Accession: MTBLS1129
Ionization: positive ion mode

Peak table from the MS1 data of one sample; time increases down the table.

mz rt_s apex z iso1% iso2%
631.812 141 1.2e4 - - -
505.655 141 1.1e4 - - -
498.466 141 1.0e4 - - -
505.457 141 8.3e3 - - -
631.563 141 7.6e3 2 102 -
829.096 141 7.1e3 3 149 -
590.316 141 1.8e4 3 68 -
654.098 141 8.8e3 - - -
366.188 141 2.3e4 - - -
439.243 141 1.7e4 3 60 -
654.342 141 1.5e4 2 40 -
654.089 141 1.3e4 2 92 -
548.772 141 1.1e4 2 64 -
414.906 141 8.8e3 3 69 -
523.472 141 8.5e3 - - -
523.877 141 8.2e3 - - -
416.243 141 7.6e3 - - -
566.892 142 1.6e4 - - -
708.111 142 1.4e4 2 122 -
567.095 142 1.3e4 - - -
566.693 142 1.1e4 - - -
523.679 142 9.8e3 - - -
567.290 142 8.2e3 - - -
639.835 142 7.2e3 2 91 -
574.477 142 6.6e3 - - -
574.682 142 6.6e3 - - -
143.998 142 6.6e4 - - -
708.362 142 1.8e4 - - -
708.863 142 7.6e3 - - -
386.627 142 1.8e4 2 34 -
734.300 142 1.7e4 - - -
441.330 142 8.7e3 - - -
383.688 143 9.3e3 - - -
221.169 143 8.9e3 - - -
633.335 143 8.9e3 3 102 -
577.263 143 8.1e3 1 42 -
475.254 143 1.2e4 2 49 -
304.185 143 8.5e3 - - -
114.091 143 7.1e3 - - -
281.113 143 1.2e4 - - -
475.502 143 1.1e4 - - -
532.784 143 8.0e3 2 42 -
658.835 143 6.7e3 - - -
534.289 143 1.3e4 3 77 -
532.776 143 9.1e3 - - -
532.529 143 8.0e3 2 72 -
509.611 144 1.2e4 3 75 -
273.951 144 7.2e3 - - -
437.262 144 2.6e4 2 47 -
310.197 144 8.9e3 - - -
472.926 144 3.4e4 3 72 -
708.882 144 1.0e4 2 63 -
590.812 144 7.0e3 - - -
485.575 144 6.9e3 - - -
472.278 144 6.9e3 - - -
590.305 145 2.1e4 1 12 -
590.056 145 1.6e4 2 88 -
601.817 145 9.4e3 2 69 -
184.619 145 7.3e3 - - -
261.143 145 2.8e4 - - -
368.228 145 2.0e4 1 19 -
442.748 145 1.0e4 2 55 -
676.339 145 1.8e4 - - -
676.090 145 1.4e4 2 90 -
622.321 145 1.2e4 - - -
362.188 145 1.1e4 - - -
622.067 145 9.5e3 2 87 -
461.986 146 1.1e4 2 54 -
718.308 146 1.1e4 1 31 -
378.631 146 8.7e3 2 33 -
462.233 146 1.2e4 - - -
572.289 146 7.1e3 3 84 -
284.185 146 4.2e4 - - -
283.175 146 4.0e4 - - -
533.862 146 7.5e3 - - -
533.672 146 7.1e3 - - -
155.152 147 9.7e3 - - -
272.936 147 6.9e3 - - -
449.261 148 1.0e4 2 54 -
547.947 148 1.2e4 3 91 -
547.954 149 1.2e4 3 90 -
458.554 149 1.1e4 3 71 -
273.955 149 7.7e3 - - -
491.754 149 6.6e3 2 51 -
425.237 149 6.7e3 2 77 -
534.742 149 1.3e4 2 51 -
384.773 149 9.3e3 2 50 -
340.183 149 8.7e3 - - -
174.022 150 1.4e4 - - -
454.250 150 3.4e4 2 48 -
128.018 150 1.6e4 - - -
344.179 150 8.9e3 - - -
316.188 150 7.8e3 - - -
298.042 151 7.8e4 - - -
279.094 151 6.8e4 - - -
198.939 151 1.9e4 - - -
318.876 151 1.4e4 - - -
188.918 151 1.4e4 - - -
231.907 151 1.2e4 - - -
120.080 151 1.1e4 - - -
